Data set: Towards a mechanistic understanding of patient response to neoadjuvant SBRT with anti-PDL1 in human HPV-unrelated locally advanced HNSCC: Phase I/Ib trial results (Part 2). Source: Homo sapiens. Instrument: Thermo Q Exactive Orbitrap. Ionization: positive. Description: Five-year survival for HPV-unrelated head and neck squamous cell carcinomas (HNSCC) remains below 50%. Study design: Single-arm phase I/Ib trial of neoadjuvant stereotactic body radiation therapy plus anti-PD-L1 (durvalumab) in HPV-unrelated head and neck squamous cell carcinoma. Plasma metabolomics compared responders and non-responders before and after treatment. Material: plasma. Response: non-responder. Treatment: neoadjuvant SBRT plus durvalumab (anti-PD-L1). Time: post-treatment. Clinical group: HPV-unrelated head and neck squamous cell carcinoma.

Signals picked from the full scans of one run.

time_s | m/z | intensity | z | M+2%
162 | 113.071 | 5.7e4 | - | -
162 | 140.082 | 4.3e4 | - | -
162 | 566.321 | 9.2e3 | 1 | -
162 | 143.981 | 3.0e3 | - | -
162 | 797.084 | 2.9e3 | - | -
162 | 120.055 | 2.8e3 | - | -
162 | 252.195 | 1.4e3 | - | -
162 | 105.953 | 1.3e5 | - | -
162 | 544.339 | 3.4e4 | 1 | -
162 | 179.093 | 8.1e3 | - | -
162 | 796.620 | 5.7e3 | - | -
162 | 300.289 | 4.2e3 | - | -
162 | 140.904 | 3.8e3 | - | -
162 | 184.069 | 3.2e3 | - | -
162 | 198.017 | 2.6e3 | - | -
162 | 381.986 | 2.4e3 | - | -
163 | 782.568 | 2.2e5 | 1 | -
163 | 786.600 | 1.4e5 | 1 | -
163 | 781.555 | 7.4e4 | - | -
163 | 568.339 | 6.0e4 | 1 | 9
163 | 590.321 | 1.7e4 | 1 | -
163 | 174.957 | 1.1e4 | - | -
163 | 838.509 | 1.1e4 | - | -
163 | 732.608 | 8.3e3 | - | -
163 | 744.553 | 7.8e3 | - | -
163 | 494.323 | 6.6e3 | - | -
163 | 831.570 | 6.1e3 | - | -
163 | 862.508 | 6.0e3 | - | -
163 | 774.600 | 3.5e3 | - | -
163 | 751.572 | 2.1e3 | - | -
163 | 429.372 | 2.1e3 | - | -
163 | 808.583 | 7.1e4 | 1 | 23
163 | 156.991 | 7.9e3 | - | -
163 | 793.558 | 7.7e3 | - | -
163 | 792.551 | 6.6e3 | - | -
163 | 797.528 | 6.4e3 | - | -
163 | 768.551 | 3.6e3 | - | -
163 | 833.650 | 2.8e3 | - | -
163 | 144.935 | 2.2e3 | - | -
163 | 691.565 | 1.7e3 | - | -
164 | 804.551 | 5.1e4 | 1 | -
164 | 141.983 | 1.9e4 | - | -
164 | 813.682 | 1.2e4 | 1 | -
164 | 820.524 | 6.7e3 | - | -
164 | 730.593 | 6.2e3 | - | -
164 | 755.539 | 4.5e3 | - | -
164 | 133.530 | 4.4e3 | - | -
164 | 864.515 | 4.2e3 | - | -
164 | 735.572 | 3.6e3 | - | -
164 | 803.538 | 3.1e3 | - | -
164 | 824.553 | 3.1e3 | - | -
164 | 125.000 | 2.8e3 | - | -
165 | 152.047 | 4.1e3 | - | -
165 | 614.483 | 3.1e3 | - | -
165 | 216.923 | 2.4e3 | - | -
165 | 700.527 | 2.3e3 | - | -
166 | 350.342 | 4.8e3 | - | -
166 | 425.287 | 3.4e3 | - | -
166 | 165.113 | 2.7e3 | - | -
166 | 771.067 | 2.6e3 | - | -
166 | 767.068 | 2.5e3 | - | -
166 | 704.577 | 5.4e4 | - | -
166 | 761.585 | 2.9e4 | - | -
166 | 812.616 | 2.1e4 | - | -
166 | 731.605 | 2.0e4 | - | -
166 | 570.457 | 5.5e3 | - | -
166 | 476.274 | 4.8e3 | - | -
166 | 786.658 | 4.6e3 | - | -
166 | 208.015 | 4.1e3 | - | -
166 | 797.587 | 3.9e3 | - | -
166 | 487.360 | 2.9e3 | - | -
166 | 240.232 | 1.9e3 | - | -
167 | 454.292 | 2.2e4 | 1 | -
167 | 526.430 | 5.9e3 | 1 | -
167 | 443.334 | 4.6e3 | - | -
167 | 399.308 | 3.7e3 | - | -
167 | 130.086 | 2.4e3 | - | -
167 | 522.355 | 2.3e3 | - | -
167 | 137.025 | 1.7e3 | - | -
167 | 766.060 | 1.7e3 | - | -
167 | 121.023 | 1.7e3 | - | -
167 | 85.067 | 1.6e3 | - | -
167 | 354.932 | 1.4e3 | - | -
167 | 355.281 | 5.1e3 | - | -
167 | 90.507 | 4.9e3 | - | -
167 | 756.077 | 2.3e3 | - | -
167 | 377.326 | 2.3e3 | - | -
168 | 111.020 | 7.8e4 | - | -
168 | 207.017 | 1.1e4 | - | -
168 | 337.167 | 1.1e4 | - | -
168 | 438.378 | 8.4e3 | 1 | -
168 | 394.352 | 8.3e3 | 1 | -
168 | 482.404 | 7.7e3 | 1 | -
168 | 784.076 | 4.5e3 | - | -
168 | 153.044 | 2.2e3 | - | -
168 | 137.096 | 2.0e3 | - | -
168 | 148.112 | 1.8e3 | - | -
168 | 127.087 | 1.6e3 | - | -
168 | 226.159 | 1.6e3 | - | -
168 | 131.533 | 5.2e4 | - | -
168 | 468.308 | 3.4e4 | 1 | 6
168 | 104.107 | 1.3e4 | - | -
168 | 84.057 | 1.2e4 | - | -
168 | 700.572 | 7.8e3 | - | -
168 | 490.290 | 6.6e3 | 1 | -
168 | 82.065 | 4.8e3 | - | -
168 | 76.039 | 4.4e3 | - | -
168 | 333.334 | 2.2e3 | - | -
168 | 182.962 | 1.8e3 | - | -
168 | 138.102 | 1.8e3 | - | -
168 | 215.125 | 1.6e3 | - | -
169 | 350.326 | 4.6e3 | - | -
169 | 157.988 | 3.5e3 | - | -
169 | 238.003 | 2.7e3 | - | -
169 | 343.285 | 2.5e3 | - | -
169 | 179.064 | 2.3e3 | - | -
169 | 199.015 | 2.2e3 | - | -
169 | 252.174 | 1.8e3 | - | -
169 | 480.308 | 1.7e4 | 1 | -
169 | 502.290 | 6.3e3 | - | -
169 | 823.543 | 4.3e3 | - | -
169 | 787.663 | 3.9e3 | - | -
169 | 531.407 | 3.3e3 | - | -
169 | 818.566 | 2.8e3 | - | -
169 | 112.519 | 2.8e3 | - | -
169 | 706.583 | 2.7e3 | - | -
169 | 863.512 | 2.4e3 | - | -
169 | 722.554 | 2.2e3 | - | -
169 | 184.112 | 2.0e3 | - | -
169 | 728.555 | 2.0e3 | - | -
169 | 172.103 | 1.6e3 | - | -
169 | 139.087 | 1.6e3 | - | -
169 | 768.583 | 1.3e3 | - | -
170 | 269.226 | 1.1e5 | 1 | -
170 | 139.915 | 9.6e3 | - | -
170 | 811.603 | 7.1e3 | - | -
170 | 123.941 | 5.0e3 | - | -
170 | 151.097 | 2.5e3 | - | -
170 | 198.017 | 2.3e3 | - | -
170 | 155.154 | 2.3e3 | - | -
170 | 226.035 | 2.3e3 | - | -
170 | 381.986 | 2.1e3 | - | -
170 | 773.652 | 2.0e3 | - | -
170 | 810.654 | 1.9e3 | - | -
170 | 185.988 | 1.7e3 | - | -
170 | 135.117 | 1.5e3 | - | -
170 | 102.055 | 1.3e3 | - | -
171 | 84.064 | 8.3e4 | - | -
171 | 223.988 | 3.5e4 | - | -
171 | 181.014 | 2.6e4 | - | -
171 | 132.531 | 2.5e4 | - | -
171 | 226.012 | 1.8e4 | - | -
171 | 215.983 | 1.7e4 | 1 | -
171 | 835.603 | 1.2e4 | - | -
171 | 184.073 | 1.0e4 | - | -
171 | 183.010 | 9.3e3 | - | -
171 | 346.009 | 7.8e3 | - | -
171 | 482.360 | 5.0e3 | - | -
171 | 582.295 | 4.2e3 | - | -
171 | 176.953 | 3.9e3 | - | -
171 | 140.996 | 3.3e3 | - | -
171 | 821.528 | 3.1e3 | - | -
171 | 771.571 | 2.5e3 | - | -
171 | 98.961 | 2.4e3 | - | -
171 | 221.994 | 2.3e3 | - | -
171 | 745.622 | 2.0e3 | - | -
171 | 228.232 | 2.0e3 | - | -
171 | 768.552 | 2.0e3 | - | -
171 | 857.586 | 1.9e3 | - | -
171 | 778.535 | 1.7e3 | - | -
171 | 151.123 | 1.5e3 | - | -
171 | 256.263 | 7.3e3 | - | -
171 | 111.522 | 6.2e3 | - | -
171 | 178.991 | 5.7e3 | - | -
171 | 172.976 | 3.7e3 | - | -
171 | 764.577 | 2.3e3 | - | -
171 | 815.692 | 2.0e3 | - | -
171 | 103.075 | 1.2e3 | - | -
172 | 544.339 | 2.4e5 | 1 | 7
172 | 566.321 | 5.4e4 | 1 | -
172 | 111.519 | 2.9e4 | 1 | -
172 | 104.107 | 2.1e4 | - | -
172 | 788.607 | 1.7e4 | - | -
172 | 752.557 | 8.9e3 | - | -
172 | 216.981 | 7.6e3 | - | -
172 | 832.582 | 5.7e3 | - | -
172 | 120.025 | 4.9e3 | - | -
172 | 792.588 | 4.6e3 | - | -
172 | 799.668 | 4.1e3 | - | -
172 | 98.984 | 3.1e3 | - | -
172 | 408.248 | 2.7e3 | 2 | -
172 | 167.999 | 2.6e3 | - | -
172 | 818.603 | 2.3e3 | - | -
172 | 147.076 | 1.8e3 | - | -
172 | 116.082 | 1.8e3 | - | -
172 | 114.017 | 1.7e3 | - | -
172 | 115.123 | 1.1e3 | - | -
172 | 520.339 | 1.4e5 | 1 | 6
172 | 542.321 | 2.8e4 | 1 | -
172 | 813.620 | 1.1e4 | - | -
172 | 185.983 | 9.7e3 | - | -
172 | 751.573 | 2.5e3 | - | -
172 | 797.084 | 2.0e3 | - | -
172 | 600.280 | 2.0e3 | - | -
172 | 93.057 | 2.0e3 | - | -
172 | 300.633 | 1.9e3 | - | -
172 | 745.590 | 1.8e3 | - | -
172 | 667.606 | 1.6e3 | - | -
172 | 98.079 | 1.4e3 | - | -
173 | 219.976 | 3.7e3 | - | -
173 | 512.334 | 3.4e3 | - | -
173 | 730.538 | 2.1e3 | - | -
173 | 142.967 | 1.7e3 | - | -
173 | 794.600 | 1.5e3 | - | -
173 | 103.955 | 1.4e5 | - | -
173 | 84.064 | 6.8e4 | - | -
173 | 865.526 | 3.7e3 | - | -
173 | 175.954 | 3.0e3 | - | -
173 | 735.570 | 2.8e3 | - | -
173 | 698.529 | 2.8e3 | - | -
173 | 770.602 | 2.8e3 | - | -
173 | 838.631 | 2.5e3 | - | -
173 | 746.604 | 2.4e3 | - | -
173 | 833.650 | 1.9e3 | - | -
174 | 282.279 | 1.5e4 | 1 | -
174 | 793.591 | 2.1e3 | - | -
175 | 148.087 | 2.9e3 | - | -
176 | 81.045 | 9.3e4 | - | -
176 | 140.082 | 6.5e4 | - | -
176 | 163.098 | 2.1e4 | - | -
176 | 98.071 | 1.9e4 | - | -
176 | 71.060 | 1.3e4 | - | -
176 | 186.981 | 1.1e4 | - | -
176 | 161.082 | 6.2e3 | - | -
176 | 209.013 | 5.3e3 | - | -
176 | 120.055 | 5.0e3 | - | -
176 | 85.076 | 3.9e3 | - | -
176 | 149.082 | 3.5e3 | - | -
176 | 880.477 | 2.7e3 | - | -
176 | 155.118 | 2.2e3 | - | -
176 | 711.540 | 2.0e3 | - | -
176 | 148.987 | 2.0e3 | - | -
176 | 784.584 | 1.5e5 | 1 | -
176 | 84.064 | 7.7e4 | 1 | -
176 | 139.988 | 5.0e4 | - | -
176 | 494.323 | 3.1e4 | 1 | -
176 | 675.543 | 2.4e4 | 1 | 13
176 | 834.600 | 2.3e4 | - | -
176 | 163.133 | 9.5e3 | - | -
176 | 516.305 | 7.7e3 | 1 | -
176 | 228.007 | 7.0e3 | - | -
176 | 753.558 | 4.8e3 | 1 | -
176 | 797.588 | 4.1e3 | - | -
176 | 866.537 | 4.0e3 | - | -
176 | 438.297 | 3.5e3 | - | -
176 | 755.539 | 3.4e3 | - | -
176 | 367.991 | 3.3e3 | - | -
176 | 807.067 | 3.1e3 | - | -
176 | 187.071 | 2.9e3 | - | -
176 | 753.053 | 2.8e3 | - | -
176 | 796.075 | 2.6e3 | 1 | -
176 | 214.180 | 2.4e3 | - | -
176 | 336.326 | 2.2e3 | - | -
176 | 340.393 | 1.8e3 | - | -
177 | 105.953 | 7.9e4 | 1 | -
177 | 184.985 | 2.8e4 | - | -
177 | 114.091 | 1.2e4 | - | -
177 | 84.057 | 1.2e4 | - | -
177 | 226.180 | 8.2e3 | - | -
177 | 697.524 | 5.2e3 | - | -
177 | 354.336 | 4.9e3 | - | -
177 | 508.376 | 3.8e3 | - | -
177 | 155.154 | 3.6e3 | - | -
177 | 118.050 | 2.5e3 | - | -
177 | 178.949 | 2.1e3 | - | -
177 | 823.543 | 2.1e3 | - | -
177 | 849.539 | 1.8e3 | - | -
177 | 779.540 | 1.7e3 | - | -
177 | 227.015 | 1.7e3 | - | -
177 | 666.604 | 1.5e3 | - | -
177 | 116.071 | 1.4e3 | - | -
177 | 209.153 | 4.7e3 | - | -
177 | 771.067 | 2.7e3 | - | -
177 | 285.334 | 1.8e3 | - | -
177 | 256.263 | 1.4e3 | - | -
178 | 132.035 | 7.4e3 | - | -
178 | 540.446 | 3.2e3 | - | -
178 | 198.185 | 2.4e3 | - | -
178 | 104.107 | 1.0e4 | - | -
178 | 119.090 | 2.4e3 | - | -
178 | 185.988 | 1.8e3 | - | -
179 | 521.419 | 4.6e3 | - | -
179 | 788.668 | 1.7e3 | - | -
179 | 102.091 | 4.1e4 | - | -
179 | 102.066 | 1.8e4 | - | -
179 | 123.971 | 1.4e4 | - | -
179 | 138.906 | 6.6e3 | - | -
179 | 107.967 | 6.5e3 | - | -
179 | 79.990 | 5.6e3 | - | -
179 | 140.904 | 5.3e3 | - | -
179 | 408.368 | 5.3e3 | - | -
179 | 496.420 | 4.8e3 | - | -
179 | 856.582 | 4.8e3 | - | -
179 | 369.297 | 4.2e3 | - | -
179 | 482.324 | 3.6e3 | - | -
179 | 179.933 | 3.3e3 | - | -
179 | 135.084 | 3.3e3 | - | -
179 | 174.128 | 2.9e3 | - | -
179 | 706.584 | 2.6e3 | - | -
179 | 196.865 | 2.5e3 | - | -
179 | 216.923 | 2.4e3 | - | -
179 | 742.566 | 2.3e3 | - | -
179 | 125.084 | 2.3e3 | - | -
179 | 216.986 | 1.8e3 | - | -
179 | 153.044 | 1.4e3 | - | -
179 | 112.112 | 1.1e3 | - | -
180 | 217.979 | 9.5e3 | - | -
180 | 210.128 | 7.0e3 | - | -
180 | 570.355 | 6.7e3 | 1 | -
180 | 783.068 | 6.0e3 | - | -
180 | 457.349 | 3.4e3 | - | -
180 | 790.574 | 3.2e3 | - | -
180 | 364.342 | 2.9e3 | - | -
180 | 808.074 | 2.8e3 | - | -
180 | 106.001 | 2.6e3 | - | -
180 | 820.490 | 2.3e3 | - | -
180 | 728.556 | 2.0e3 | - | -
180 | 767.070 | 1.7e3 | - | -
180 | 99.055 | 2.4e4 | - | -
180 | 823.541 | 2.2e3 | - | -
180 | 112.087 | 1.6e3 | - | -
180 | 394.353 | 1.4e3 | - | -
181 | 836.607 | 4.6e3 | - | -
181 | 818.602 | 2.0e3 | - | -
181 | 541.448 | 1.9e3 | - | -
181 | 195.123 | 1.6e3 | - | -
181 | 469.388 | 1.8e4 | 1 | -
181 | 228.196 | 1.4e4 | 1 | -
181 | 244.190 | 5.6e3 | - | -
181 | 491.370 | 5.1e3 | - | -
181 | 452.394 | 4.9e3 | - | -
181 | 163.001 | 4.6e3 | - | -
181 | 806.060 | 3.1e3 | - | -
181 | 819.571 | 3.1e3 | - | -
181 | 742.061 | 3.1e3 | - | -
181 | 857.585 | 2.9e3 | - | -
181 | 209.153 | 2.7e3 | - | -
181 | 413.323 | 2.3e3 | - | -
181 | 172.103 | 2.1e3 | - | -
182 | 140.082 | 8.6e4 | 1 | -
182 | 179.093 | 3.4e4 | - | -
182 | 122.071 | 2.4e4 | - | -
182 | 163.098 | 2.2e4 | - | -
182 | 136.087 | 1.8e4 | - | -
182 | 161.082 | 1.4e4 | - | -
182 | 137.082 | 9.8e3 | - | -
182 | 132.035 | 6.3e3 | - | -
182 | 135.079 | 6.1e3 | - | -
182 | 149.082 | 6.0e3 | - | -
182 | 160.074 | 5.5e3 | - | -
182 | 135.066 | 5.4e3 | - | -
182 | 134.071 | 5.3e3 | - | -
182 | 200.093 | 5.0e3 | - | -
182 | 154.097 | 5.0e3 | - | -
182 | 177.077 | 4.1e3 | - | -
182 | 202.108 | 3.5e3 | - | -
182 | 87.055 | 3.3e3 | - | -
182 | 174.090 | 3.0e3 | - | -
182 | 150.066 | 2.9e3 | - | -
182 | 158.986 | 2.8e3 | - | -
182 | 193.108 | 2.6e3 | - | -
182 | 102.055 | 2.3e3 | - | -
182 | 188.978 | 2.3e3 | - | -
183 | 112.021 | 3.2e3 | - | -
183 | 841.511 | 1.8e3 | - | -
183 | 592.336 | 1.8e3 | - | -
183 | 212.201 | 1.6e3 | - | -
183 | 797.082 | 1.6e3 | - | -
183 | 81.045 | 7.5e4 | - | -
183 | 84.057 | 1.1e4 | - | -
183 | 98.071 | 1.1e4 | - | -
183 | 236.998 | 5.2e3 | - | -
183 | 123.055 | 3.0e3 | - | -
183 | 112.896 | 2.9e3 | - | -
183 | 70.048 | 2.1e3 | - | -
183 | 231.251 | 2.1e3 | - | -
183 | 742.535 | 1.5e3 | - | -
183 | 151.123 | 1.3e3 | - | -
184 | 148.993 | 5.3e3 | - | -
184 | 87.092 | 2.7e3 | - | -
184 | 334.310 | 2.2e3 | - | -
184 | 231.928 | 2.2e3 | - | -
184 | 91.505 | 2.0e3 | - | -
184 | 225.138 | 1.9e3 | - | -
184 | 818.566 | 1.8e3 | - | -
184 | 144.934 | 1.6e3 | - | -
184 | 764.577 | 1.6e3 | - | -
184 | 865.526 | 2.4e3 | - | -
184 | 221.994 | 1.8e3 | - | -
185 | 90.507 | 5.3e3 | - | -
